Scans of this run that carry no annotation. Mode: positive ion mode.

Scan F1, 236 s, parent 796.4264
m/z (Th) = 215.1355, 229.1574, 263.1392, 264.1414, 323.1658, 474.2437, 585.3011, 586.3076, 664.8456, 665.3552, 793.8741, 794.3831, 794.4419, 796.4249
Relative = 0.117, 0.131, 0.450, 0.114, 0.087, 0.156, 0.324, 0.133, 0.079, 0.085, 0.062, 0.070, 0.063, 1.000

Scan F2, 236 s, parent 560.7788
m/z (Th) = 132.1028, 136.0793, 201.1263, 215.1404, 223.1089, 231.1710, 251.1018, 252.1013, 270.1132, 287.1322, 380.1465, 381.1507, 398.1671, 497.2324
Relative = 0.272, 0.167, 0.193, 0.158, 0.797, 0.413, 0.553, 0.177, 0.210, 0.271, 1.000, 0.203, 0.716, 0.221

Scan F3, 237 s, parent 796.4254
m/z (Th) = 229.1553, 230.1550, 263.1382, 264.1439, 323.1692, 474.2436, 495.2160, 585.3032, 586.2946, 664.8635, 665.8706, 792.4257, 794.4518, 796.4250
Relative = 0.197, 0.067, 0.630, 0.193, 0.239, 0.092, 0.070, 0.395, 0.156, 0.106, 0.117, 0.078, 0.075, 1.000

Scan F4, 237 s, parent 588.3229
m/z (Th) = 120.0836, 215.1378, 227.1746, 229.1543, 233.1661, 234.1744, 261.1613, 344.1832, 460.2494, 515.7867, 530.2863, 573.3348, 574.3387, 588.3262
Relative = 0.701, 0.181, 0.173, 0.174, 1.000, 0.319, 0.846, 0.293, 0.300, 0.165, 0.166, 0.386, 0.206, 0.492

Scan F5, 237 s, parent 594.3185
m/z (Th) = 136.0761, 166.0908, 205.0958, 215.1377, 217.1438, 229.1569, 237.1323, 263.1426, 325.1966, 385.2191, 439.2534, 590.9974, 591.3362, 594.3173
Relative = 0.235, 0.249, 0.178, 0.189, 0.247, 0.165, 0.192, 0.204, 0.184, 0.198, 0.191, 0.218, 0.438, 1.000

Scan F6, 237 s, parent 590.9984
m/z (Th) = 86.1000, 120.0844, 215.1412, 233.1653, 261.1589, 390.2106, 460.2463, 529.7844, 573.3423, 574.3371, 588.3191, 588.8268, 589.3320, 591.0007
Relative = 0.173, 0.562, 0.134, 1.000, 0.418, 0.166, 0.349, 0.168, 0.501, 0.175, 0.490, 0.199, 0.168, 0.285

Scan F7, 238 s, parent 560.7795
m/z (Th) = 86.1012, 132.1046, 186.0880, 223.1088, 231.1709, 251.1011, 287.1360, 301.1154, 370.1726, 380.1458, 381.1480, 398.1673, 493.2286, 497.2314
Relative = 0.101, 0.248, 0.105, 1.000, 0.215, 0.496, 0.276, 0.110, 0.103, 0.760, 0.261, 0.683, 0.141, 0.208

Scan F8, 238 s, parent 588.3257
m/z (Th) = 120.0839, 215.1381, 227.1748, 231.0969, 233.1653, 234.1713, 261.1599, 344.1447, 344.1800, 429.2749, 457.2658, 460.2532, 573.3326, 588.3212
Relative = 0.419, 0.277, 0.164, 0.175, 0.955, 0.188, 1.000, 0.180, 0.393, 0.152, 0.228, 0.218, 0.606, 0.318

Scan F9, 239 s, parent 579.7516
m/z (Th) = 86.1017, 159.0920, 175.0872, 203.1398, 215.1406, 223.1074, 251.1002, 464.6715, 473.6770, 500.2061, 523.2092, 523.7073, 575.6548, 579.7512
Relative = 0.077, 0.047, 0.053, 0.071, 0.057, 0.063, 0.060, 0.129, 0.056, 0.062, 0.151, 0.095, 0.044, 1.000

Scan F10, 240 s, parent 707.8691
m/z (Th) = 280.1627, 413.2451, 415.2541, 416.2596, 562.3308, 576.2972, 583.7858, 584.2795, 592.7841, 593.2808, 640.3190, 640.8258, 649.3275, 707.8657
Relative = 0.265, 0.299, 0.895, 0.571, 0.251, 0.259, 0.453, 0.379, 0.359, 0.270, 0.455, 0.568, 0.418, 1.000

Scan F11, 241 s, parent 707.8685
m/z (Th) = 231.1700, 280.1654, 284.1969, 413.2374, 414.2427, 415.2570, 416.2579, 549.2686, 562.3267, 576.3004, 583.7824, 584.2830, 640.3308, 707.8690
Relative = 0.348, 0.237, 0.498, 0.891, 0.262, 1.000, 0.246, 0.251, 0.326, 0.601, 0.319, 0.245, 0.526, 0.828

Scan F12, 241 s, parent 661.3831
m/z (Th) = 101.0741, 120.0835, 143.1190, 167.0834, 171.1132, 185.0910, 215.1394, 231.1712, 248.1402, 280.1677, 299.1703, 362.2043, 415.2580, 446.2381
Relative = 0.236, 0.112, 0.143, 0.113, 0.224, 0.160, 0.653, 0.112, 0.124, 0.158, 1.000, 0.131, 0.287, 0.153

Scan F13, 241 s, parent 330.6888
m/z (Th) = 101.0729, 120.0856, 143.1196, 157.0998, 171.1147, 186.0890, 202.1130, 208.1001, 215.1393, 216.1453, 219.1516, 231.1125, 235.1160, 242.1510
Relative = 0.412, 0.193, 1.000, 0.148, 0.299, 0.119, 0.203, 0.165, 0.367, 0.166, 0.241, 0.213, 0.135, 0.184

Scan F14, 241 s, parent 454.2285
m/z (Th) = 86.1014, 114.0583, 132.1018, 173.1280, 199.1810, 202.0841, 226.1147, 227.1760, 229.1576, 230.0763, 233.1682, 272.1629, 277.1184, 343.1599
Relative = 0.191, 0.122, 0.106, 0.120, 0.127, 0.232, 0.107, 0.147, 0.310, 1.000, 0.117, 0.213, 0.247, 0.549

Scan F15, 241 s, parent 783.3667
m/z (Th) = 183.1523, 211.1452, 318.1811, 369.1396, 370.1430, 415.2318, 416.2352, 438.2000, 466.1921, 467.1918, 551.2805, 552.2808, 579.2734, 580.2814
Relative = 0.357, 0.342, 0.117, 0.930, 0.139, 1.000, 0.284, 0.095, 0.470, 0.104, 0.197, 0.080, 0.236, 0.078

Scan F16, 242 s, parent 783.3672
m/z (Th) = 183.1509, 205.0962, 211.1443, 241.0836, 318.1850, 369.1408, 415.2314, 416.2360, 438.1932, 466.1920, 467.1985, 551.2777, 552.2836, 579.2740
Relative = 0.718, 0.155, 0.618, 0.106, 0.134, 0.914, 1.000, 0.273, 0.106, 0.592, 0.144, 0.263, 0.114, 0.212

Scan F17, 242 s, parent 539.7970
m/z (Th) = 118.0904, 129.1043, 136.0766, 173.1292, 189.1231, 212.1049, 229.1558, 263.1391, 297.1549, 325.1509, 438.2353, 453.2484, 524.2791, 525.2816
Relative = 0.230, 0.230, 0.156, 0.161, 0.318, 0.197, 0.153, 0.456, 0.858, 1.000, 0.215, 0.386, 0.303, 0.153

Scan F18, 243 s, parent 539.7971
m/z (Th) = 173.1287, 189.1268, 212.1040, 263.1385, 297.1551, 297.1910, 298.1611, 325.1497, 325.1864, 326.1524, 342.2127, 438.2316, 453.2456, 524.2833
Relative = 0.334, 0.253, 0.615, 0.372, 1.000, 0.135, 0.250, 0.726, 0.373, 0.148, 0.183, 0.235, 0.337, 0.249

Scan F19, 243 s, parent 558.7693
m/z (Th) = 120.0820, 185.1283, 215.1372, 229.1551, 243.1330, 245.1852, 251.1032, 314.1724, 380.1541, 473.7184, 486.2298, 509.2376, 509.7333, 558.7726
Relative = 0.162, 0.145, 0.114, 0.125, 0.124, 0.093, 0.086, 0.124, 0.079, 0.095, 0.073, 0.261, 0.211, 1.000

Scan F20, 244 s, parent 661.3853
m/z (Th) = 101.0732, 120.0842, 171.1133, 185.0926, 215.1382, 231.1726, 245.1267, 247.1475, 248.1464, 270.1766, 280.1681, 299.1741, 415.2544, 416.2555
Relative = 0.285, 0.261, 0.242, 0.453, 0.461, 0.303, 0.207, 0.206, 0.214, 0.243, 0.257, 0.458, 1.000, 0.245

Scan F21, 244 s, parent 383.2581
m/z (Th) = 83.0519, 86.1026, 101.1106, 128.1098, 174.1505, 207.1617, 264.1207, 287.1697, 304.2139, 304.7145, 305.2204, 328.2119, 336.1516, 350.1817
Relative = 0.361, 0.128, 0.148, 0.132, 0.162, 0.131, 0.239, 0.166, 1.000, 0.376, 0.245, 0.146, 0.157, 0.205

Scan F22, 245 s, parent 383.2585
m/z (Th) = 83.0632, 86.0990, 111.0794, 120.0852, 215.1044, 227.1792, 269.1125, 300.2135, 304.2129, 304.7125, 305.2193, 312.1430, 318.2303, 362.1884
Relative = 0.194, 0.143, 0.122, 0.155, 0.116, 0.152, 0.123, 0.122, 1.000, 0.349, 0.187, 0.164, 0.147, 0.128

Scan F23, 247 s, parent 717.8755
m/z (Th) = 166.0889, 229.1589, 245.1304, 263.1403, 264.1482, 318.1440, 358.1916, 585.2999, 586.8077, 596.8822, 614.3245, 628.3344, 649.3041, 679.8977
Relative = 0.097, 0.283, 0.086, 1.000, 0.216, 0.125, 0.095, 0.298, 0.202, 0.091, 0.146, 0.192, 0.087, 0.095

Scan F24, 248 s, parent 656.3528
m/z (Th) = 120.0835, 136.0796, 173.0550, 229.1544, 230.0748, 293.1146, 349.1506, 350.1537, 377.1449, 436.7639, 491.2229, 534.2584, 593.3555, 656.3489
Relative = 0.798, 0.197, 0.304, 0.188, 0.816, 0.238, 0.577, 0.202, 1.000, 0.198, 0.169, 0.199, 0.187, 0.264

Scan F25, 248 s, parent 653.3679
m/z (Th) = 120.0836, 136.0787, 173.0569, 203.1391, 230.0772, 261.1628, 349.1487, 359.1392, 377.1434, 443.2394, 490.2288, 557.3547, 592.8623, 593.3634
Relative = 0.283, 0.365, 0.283, 0.450, 0.694, 0.214, 0.564, 0.236, 1.000, 0.207, 0.529, 0.244, 0.342, 0.353

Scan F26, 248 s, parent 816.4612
m/z (Th) = 228.1373, 272.1728, 297.1531, 300.1681, 331.1530, 428.2438, 473.2504, 483.2299, 484.2232, 501.2478, 596.3245, 614.3352, 727.4102, 816.4669
Relative = 0.166, 0.298, 0.171, 0.219, 0.222, 0.255, 0.161, 0.215, 0.170, 0.264, 0.367, 0.175, 0.237, 1.000

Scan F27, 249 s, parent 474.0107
m/z (Th) = 86.1011, 130.0876, 136.0783, 147.1145, 152.0857, 169.1353, 201.1219, 235.1169, 251.1001, 253.1667, 270.1945, 278.1558, 279.1535, 426.3178
Relative = 0.411, 0.322, 1.000, 0.454, 0.233, 0.250, 0.326, 0.274, 0.306, 0.878, 0.390, 0.381, 0.220, 0.273

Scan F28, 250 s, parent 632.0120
m/z (Th) = 136.0779, 147.1142, 159.0847, 229.1560, 261.1582, 263.1395, 277.1622, 357.1815, 358.1857, 399.2218, 554.2982, 571.9836, 583.7583, 632.0123
Relative = 0.197, 0.111, 0.141, 0.253, 0.163, 0.137, 0.125, 0.119, 0.139, 0.129, 0.149, 0.149, 0.115, 1.000

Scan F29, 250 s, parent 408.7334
m/z (Th) = 159.0924, 174.0950, 187.0882, 200.1446, 203.1385, 217.0898, 255.1502, 272.1777, 273.1729, 283.1463, 297.1644, 300.1765, 315.1687, 370.1475
Relative = 0.358, 0.176, 0.246, 0.151, 0.176, 0.140, 0.367, 1.000, 0.193, 0.127, 0.196, 0.170, 0.139, 0.128

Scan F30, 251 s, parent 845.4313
m/z (Th) = 298.1761, 347.1686, 415.2492, 416.2594, 562.3203, 730.3432, 773.4005, 777.8805, 787.3933, 843.1171, 843.3777, 843.6236, 843.8802, 845.4310
Relative = 0.091, 0.091, 0.293, 0.145, 0.077, 0.123, 0.087, 0.082, 0.077, 0.406, 0.595, 0.536, 0.339, 1.000

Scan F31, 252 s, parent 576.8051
m/z (Th) = 120.0831, 159.0941, 185.1311, 201.1227, 219.1486, 220.1544, 247.1435, 248.1496, 300.1562, 362.2031, 476.2137, 564.3148, 565.3128, 576.8068
Relative = 0.721, 0.146, 0.114, 0.158, 1.000, 0.189, 0.308, 0.106, 0.269, 0.083, 0.131, 0.271, 0.162, 0.080

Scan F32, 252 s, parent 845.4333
m/z (Th) = 298.1747, 415.2583, 416.2534, 417.2614, 562.3304, 730.3649, 777.8907, 786.8823, 787.3855, 843.1171, 843.3710, 843.6306, 843.8730, 845.4351
Relative = 0.141, 0.566, 0.117, 0.108, 0.232, 0.099, 0.192, 0.177, 0.207, 0.495, 0.804, 0.622, 0.805, 1.000

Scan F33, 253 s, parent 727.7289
m/z (Th) = 86.1000, 120.0832, 129.1051, 171.1129, 187.1450, 188.1504, 215.1400, 229.1522, 330.1648, 377.1453, 573.2575, 591.2878, 704.3769, 727.7336
Relative = 0.048, 0.054, 0.046, 0.055, 1.000, 0.142, 0.400, 0.044, 0.152, 0.055, 0.074, 0.047, 0.057, 0.265

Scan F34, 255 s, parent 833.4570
m/z (Th) = 215.1405, 486.2562, 558.7938, 584.8239, 585.3189, 585.8190, 614.3499, 614.8387, 615.3533, 665.3612, 665.8677, 800.4315, 827.7762, 831.4771
Relative = 0.561, 0.534, 0.223, 0.680, 0.611, 0.414, 0.527, 0.344, 0.225, 1.000, 0.274, 0.540, 0.208, 0.307

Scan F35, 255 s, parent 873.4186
m/z (Th) = 86.0986, 120.0853, 226.1163, 383.2053, 388.1097, 501.1812, 572.2191, 573.2151, 643.2520, 644.2553, 860.1092, 869.7493, 871.4891, 871.8834
Relative = 0.138, 0.128, 0.122, 0.122, 0.276, 0.446, 1.000, 0.185, 0.604, 0.178, 0.127, 0.150, 0.163, 0.292

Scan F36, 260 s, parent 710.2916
m/z (Th) = 129.1035, 136.0780, 173.1325, 201.1222, 202.1233, 227.1750, 229.1206, 229.1517, 288.1273, 429.1909, 446.2123, 597.2037, 598.2075, 710.2961
Relative = 0.442, 0.161, 0.158, 0.165, 0.206, 0.161, 0.323, 0.161, 0.141, 0.162, 0.145, 0.179, 0.181, 1.000

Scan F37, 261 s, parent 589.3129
m/z (Th) = 120.0827, 165.1022, 214.1163, 229.1643, 242.0852, 259.1130, 263.1378, 276.1335, 277.1367, 313.1607, 329.1463, 342.2027, 487.6704, 502.1510
Relative = 0.356, 0.171, 0.193, 0.157, 0.190, 0.152, 0.172, 1.000, 0.164, 0.236, 0.203, 0.276, 0.141, 0.138

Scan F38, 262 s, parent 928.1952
m/z (Th) = 279.1318, 345.1927, 428.7376, 442.2004, 681.0243, 696.3846, 860.9054, 896.3764, 918.1935, 923.7500, 925.0115, 925.5038, 926.4997, 928.1923
Relative = 0.181, 0.086, 0.079, 0.082, 0.093, 0.091, 0.099, 0.100, 0.082, 0.082, 0.085, 0.294, 0.084, 1.000

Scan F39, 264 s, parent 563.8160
m/z (Th) = 86.1008, 120.0826, 173.1341, 225.1255, 229.1569, 254.1623, 284.1573, 293.1609, 302.1607, 304.1616, 312.1521, 379.2310, 407.2336, 545.8105
Relative = 0.332, 0.501, 0.756, 0.463, 0.350, 0.374, 0.383, 0.450, 0.583, 0.372, 1.000, 0.435, 0.395, 0.395

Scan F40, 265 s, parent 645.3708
m/z (Th) = 120.0821, 187.1437, 201.1286, 229.1552, 233.1657, 272.1708, 432.2195, 541.3105, 545.9628, 588.3177, 590.0183, 595.2672, 641.9724, 645.3668
Relative = 0.271, 0.223, 0.090, 0.363, 0.129, 0.103, 0.091, 0.148, 0.097, 0.092, 0.104, 0.090, 0.090, 1.000

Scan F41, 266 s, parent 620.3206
m/z (Th) = 120.0837, 172.1314, 185.1351, 207.1098, 235.1098, 302.1492, 302.1989, 303.1534, 417.2343, 498.5990, 552.2623, 601.3177, 618.3346, 620.3243
Relative = 0.084, 0.074, 0.079, 0.123, 0.123, 1.000, 0.087, 0.162, 0.074, 0.071, 0.070, 0.071, 0.068, 0.212

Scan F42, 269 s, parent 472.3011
m/z (Th) = 120.0847, 129.1042, 203.0856, 226.1205, 229.1553, 233.1659, 234.1654, 243.1464, 244.1474, 339.2077, 342.2107, 356.2250, 455.2949, 456.3027
Relative = 0.313, 0.116, 0.131, 0.174, 1.000, 0.443, 0.089, 0.155, 0.092, 0.094, 0.155, 0.093, 0.303, 0.181

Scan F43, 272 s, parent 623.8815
m/z (Th) = 157.0991, 187.1478, 215.1366, 232.1758, 243.1339, 342.2321, 356.6746, 490.2679, 509.4731, 550.2916, 564.0802, 601.6072, 611.8775, 622.0292
Relative = 0.049, 0.141, 0.058, 0.057, 0.056, 0.055, 0.048, 0.057, 0.054, 0.056, 0.053, 0.054, 0.055, 1.000

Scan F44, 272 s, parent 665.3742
m/z (Th) = 173.1302, 201.1270, 245.0708, 260.2041, 282.1819, 288.1584, 428.2798, 591.3423, 605.3214, 659.0333, 659.3716, 659.6992, 663.3549, 663.4057
Relative = 1.000, 0.248, 0.134, 0.129, 0.129, 0.163, 0.252, 0.378, 0.130, 0.192, 0.211, 0.189, 0.124, 0.139

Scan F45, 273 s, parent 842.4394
m/z (Th) = 229.1557, 259.1072, 276.1370, 277.1424, 279.1675, 389.2222, 392.2525, 536.3092, 703.3643, 759.8993, 760.9094, 833.4252, 839.4721, 842.4385
Relative = 0.115, 0.101, 0.189, 0.115, 0.088, 0.153, 0.071, 0.062, 0.067, 0.242, 0.119, 0.068, 0.070, 1.000

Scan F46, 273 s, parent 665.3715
m/z (Th) = 86.1002, 120.0856, 136.0805, 173.1300, 174.1305, 201.1244, 202.1264, 245.0925, 250.1296, 367.1842, 428.2862, 591.3463, 593.3207, 659.3656
Relative = 0.092, 0.097, 0.134, 1.000, 0.096, 0.361, 0.075, 0.078, 0.077, 0.076, 0.314, 0.223, 0.089, 0.156

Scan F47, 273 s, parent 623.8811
m/z (Th) = 129.1052, 147.1160, 157.0943, 183.1534, 185.0928, 187.1458, 188.1467, 199.1076, 215.1425, 357.1821, 495.3468, 498.3143, 548.5880, 622.0267
Relative = 0.061, 0.052, 0.083, 0.050, 0.082, 0.564, 0.097, 0.089, 0.245, 0.060, 0.052, 0.054, 0.069, 1.000

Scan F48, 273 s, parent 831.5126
m/z (Th) = 187.1470, 215.1400, 229.1557, 424.3214, 472.2137, 494.7354, 614.7659, 710.6158, 712.8816, 719.6699, 760.1348, 781.4103, 828.4703, 828.9105
Relative = 0.212, 0.279, 1.000, 0.108, 0.116, 0.112, 0.106, 0.095, 0.104, 0.144, 0.239, 0.095, 0.113, 0.099

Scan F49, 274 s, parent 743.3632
m/z (Th) = 120.0855, 215.1404, 246.0869, 333.1131, 463.1703, 480.1922, 564.3158, 677.3283, 679.3477, 722.2822, 733.8467, 733.9777, 734.3390, 743.3600
Relative = 0.082, 0.088, 0.154, 0.075, 0.128, 0.074, 0.105, 0.137, 0.103, 0.073, 0.078, 0.084, 0.095, 1.000

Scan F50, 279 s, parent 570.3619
m/z (Th) = 86.0994, 120.0832, 129.1043, 159.0934, 170.0626, 215.1396, 216.1420, 228.1334, 229.1550, 233.1649, 261.1595, 425.2770, 543.0514, 570.3536
Relative = 0.096, 0.240, 0.152, 0.107, 0.077, 1.000, 0.112, 0.076, 0.074, 0.231, 0.130, 0.101, 0.076, 0.193

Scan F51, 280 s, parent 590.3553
m/z (Th) = 185.1685, 200.1413, 201.1272, 212.1013, 228.1340, 229.1187, 231.1691, 325.1885, 341.2173, 342.2016, 440.2815, 441.2740, 442.2706, 509.2676
Relative = 0.182, 0.455, 0.258, 0.611, 0.244, 1.000, 0.256, 0.349, 0.493, 0.958, 0.215, 0.425, 0.573, 0.281

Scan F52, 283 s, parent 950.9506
m/z (Th) = 157.0458, 274.0933, 307.1253, 434.1848, 551.2622, 823.6478, 827.0065, 861.3686, 862.4017, 897.9324, 898.4268, 948.1697, 948.5538, 950.9508
Relative = 0.069, 0.086, 0.067, 0.203, 0.064, 0.065, 0.080, 0.083, 0.109, 0.114, 0.104, 0.074, 0.065, 1.000

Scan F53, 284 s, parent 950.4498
m/z (Th) = 185.1658, 187.1416, 230.1608, 315.1344, 363.1511, 516.3172, 797.8946, 862.4279, 862.9238, 915.2012, 947.0370, 947.5405, 948.4302, 950.4470
Relative = 0.090, 0.082, 0.094, 0.109, 0.094, 0.092, 0.135, 0.109, 0.180, 0.108, 0.094, 0.093, 0.084, 1.000

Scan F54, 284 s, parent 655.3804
m/z (Th) = 86.0987, 159.0960, 166.0873, 212.1081, 228.1362, 229.1560, 359.1755, 377.1788, 442.2624, 472.2659, 542.2304, 571.3273, 572.3301, 622.3566
Relative = 0.258, 0.264, 0.253, 0.422, 0.378, 0.444, 0.545, 0.240, 1.000, 0.469, 0.264, 0.590, 0.258, 0.401

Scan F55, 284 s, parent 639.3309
m/z (Th) = 116.0724, 120.0851, 166.0925, 201.1238, 229.1554, 229.1974, 230.1564, 261.1570, 464.2602, 471.2037, 513.7021, 519.5485, 567.2545, 576.9866
Relative = 0.119, 0.159, 0.086, 0.081, 1.000, 0.085, 0.219, 0.148, 0.100, 0.087, 0.084, 0.136, 0.092, 0.108

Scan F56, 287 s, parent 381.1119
m/z (Th) = 152.0197, 176.0178, 176.9129, 178.0446, 179.0240, 182.0582, 204.0131, 222.0243, 222.0758, 232.0080, 238.9851, 252.0508, 264.9148, 267.0467
Relative = 0.069, 0.250, 0.075, 0.089, 0.134, 0.075, 1.000, 0.174, 0.103, 0.093, 0.084, 0.067, 0.067, 0.148

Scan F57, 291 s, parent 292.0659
m/z (Th) = 99.0030, 103.0588, 123.0035, 124.0114, 128.0633, 129.0715, 155.0662, 158.9788, 159.9800, 160.9759, 161.9773, 205.1030, 206.1051, 240.0766
Relative = 0.025, 0.051, 0.075, 0.033, 0.066, 0.112, 0.023, 1.000, 0.077, 0.729, 0.051, 0.030, 0.038, 0.054

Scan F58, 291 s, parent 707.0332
m/z (Th) = 174.0956, 207.1263, 229.1548, 230.1577, 246.0935, 263.1450, 345.1523, 373.1831, 461.2636, 579.9821, 584.6303, 674.1675, 705.0203, 705.3188
Relative = 0.096, 0.097, 1.000, 0.145, 0.626, 0.117, 0.120, 0.166, 0.097, 0.098, 0.129, 0.111, 0.112, 0.094

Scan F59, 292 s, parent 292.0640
m/z (Th) = 89.0415, 91.0587, 123.0024, 128.0639, 129.0726, 158.9783, 159.9811, 160.9754, 204.0903, 205.1012, 225.0480, 240.0742
Relative = 0.023, 0.038, 0.070, 0.053, 0.221, 1.000, 0.053, 0.544, 0.031, 0.032, 0.025, 0.022

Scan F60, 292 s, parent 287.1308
m/z (Th) = 134.0627, 143.0105, 149.0959, 165.0712, 166.0526, 166.0790, 167.0777, 168.0805, 169.0648, 194.0767, 201.0475, 203.0453, 245.0674
Relative = 0.039, 0.030, 0.032, 0.604, 0.031, 1.000, 0.052, 0.032, 0.030, 0.038, 0.392, 0.154, 0.027

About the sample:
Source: Homo sapiens
MS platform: maXis
Preparation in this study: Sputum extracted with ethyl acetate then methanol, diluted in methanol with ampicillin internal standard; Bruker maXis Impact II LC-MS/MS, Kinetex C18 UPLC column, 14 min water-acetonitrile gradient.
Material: sputum
Clinical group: cystic fibrosis
Method: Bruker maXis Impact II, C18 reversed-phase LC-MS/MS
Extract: ethyl acetate and methanol
Study: Longitudinal CF Sputum Samples
